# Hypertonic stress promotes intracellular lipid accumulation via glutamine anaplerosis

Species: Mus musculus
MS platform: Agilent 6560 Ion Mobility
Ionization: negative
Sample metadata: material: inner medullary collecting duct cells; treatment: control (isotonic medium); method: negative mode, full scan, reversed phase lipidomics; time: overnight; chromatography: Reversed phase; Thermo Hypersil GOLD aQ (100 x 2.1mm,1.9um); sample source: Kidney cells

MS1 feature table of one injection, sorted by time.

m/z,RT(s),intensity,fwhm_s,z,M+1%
304.9974,1353,1.2e4,10,-,-
282.9983,1355,1.1e4,10,-,-
407.0130,1355,1.1e4,19,-,-
243.0041,1355,9.5e3,7,-,-
262.9932,1358,1.0e4,9,-,-
263.0104,1358,1.0e4,9,-,-
212.9971,1359,8.2e3,24,-,-
214.9940,1359,7.8e3,26,-,-
325.0017,1360,1.2e4,16,-,-
303.0071,1362,9.3e3,22,-,-
299.1492,1362,9.0e3,38,-,-
243.1232,1364,8.8e3,110,-,-
387.2014,1364,8.2e3,94,-,-
254.9878,1365,8.8e3,13,-,-
257.1387,1366,9.9e3,220,-,-
873.6402,1366,9.7e3,14,-,-
870.6213,1368,1.2e4,16,1,55
787.5319,1368,1.1e4,19,-,-
289.0056,1368,8.7e3,23,-,-
872.6367,1369,1.8e4,16,-,-
814.5590,1369,1.6e4,18,-,-
401.0111,1369,9.2e3,18,-,-
774.5472,1369,8.7e3,21,1,58
274.9996,1369,7.9e3,17,-,-
786.5282,1371,2.1e4,19,-,-
842.5901,1371,1.9e4,15,1,53
802.5596,1371,1.7e4,23,1,48
229.1441,1371,1.3e4,406,-,-
812.5419,1371,1.1e4,20,-,-
100.9334,1371,9.5e3,31,-,-
257.1027,1371,8.6e3,21,-,-
259.1181,1372,1.7e4,35,-,-
817.5783,1372,1.2e4,16,-,-
317.1597,1372,1.1e4,136,-,-
815.5622,1372,8.3e3,16,-,-
244.9990,1372,8.0e3,12,-,-
215.0923,1373,1.5e4,64,-,-
273.0979,1373,7.8e3,24,-,-
159.9764,1374,9.3e3,23,-,-
345.1551,1374,8.7e3,36,-,-
245.1025,1374,8.3e3,23,-,-
241.0075,1375,8.6e3,15,-,-
287.0026,1375,7.8e3,11,-,-
231.0870,1378,2.2e4,22,1,14
145.0504,1381,1.3e4,28,-,-
596.5256,1382,2.3e4,13,1,37
804.5733,1382,1.0e4,33,1,50
776.5454,1382,8.4e3,10,1,47
146.9646,1391,1.1e4,32,-,-
506.3334,1391,8.2e3,13,-,-
304.9135,1402,9.4e3,18,-,-
184.9498,1407,1.1e4,20,-,-
136.9831,1411,1.6e4,29,-,-
206.9722,1413,1.7e4,88,-,-
210.9491,1413,9.0e3,24,-,-
180.9884,1643,1.3e4,26,-,-
244.9951,1648,7.7e3,13,-,-
276.9948,1662,1.0e4,94,1,12
204.9902,1669,1.3e4,77,-,-
421.1863,1672,2.4e4,8,1,28
201.1125,1672,1.1e4,12,-,-
244.9982,1675,9.9e3,36,-,-
230.9868,1682,1.1e4,46,-,-
264.9945,1688,7.9e3,15,-,-
262.9933,1692,1.1e4,14,-,-
236.9962,1693,9.8e3,121,-,-
269.0003,1693,9.7e3,81,-,-
289.0063,1694,9.6e3,119,-,-
294.9950,1698,8.9e3,11,-,-
264.9914,1700,7.7e3,15,-,-
242.9889,1701,1.3e4,77,-,-
226.9959,1705,9.0e3,65,-,-
295.0008,1705,8.8e3,22,-,-
333.0096,1706,8.7e3,87,-,-
286.9932,1707,1.1e4,21,-,-
266.9878,1707,8.3e3,20,-,-
349.0088,1707,8.2e3,52,-,-
215.1285,1708,1.5e4,9,1,14
286.9982,1712,1.0e4,4,-,-
264.9930,1714,8.9e3,18,-,-
262.9937,1715,1.0e4,21,-,-
321.0087,1715,8.8e3,52,-,-
280.9989,1716,1.0e4,41,-,-
327.0014,1717,9.3e3,33,-,-
335.0063,1718,7.8e3,40,-,-
451.0195,1721,7.9e3,28,-,-
417.0137,1722,8.8e3,34,-,-
304.9990,1722,8.5e3,12,-,-
451.0048,1725,7.9e3,4,-,-
289.0040,1726,8.9e3,12,-,-
313.0036,1726,8.7e3,78,-,-
286.9954,1727,1.1e4,20,-,-
291.0060,1728,1.3e4,114,1,12
317.0039,1728,8.6e3,73,-,-
283.0007,1729,8.3e3,40,-,-
292.9936,1729,8.3e3,20,-,-
262.9985,1731,8.0e3,18,-,-
286.9981,1734,1.1e4,63,-,-
276.9936,1734,9.0e3,4,-,-
451.0184,1734,8.6e3,8,-,-
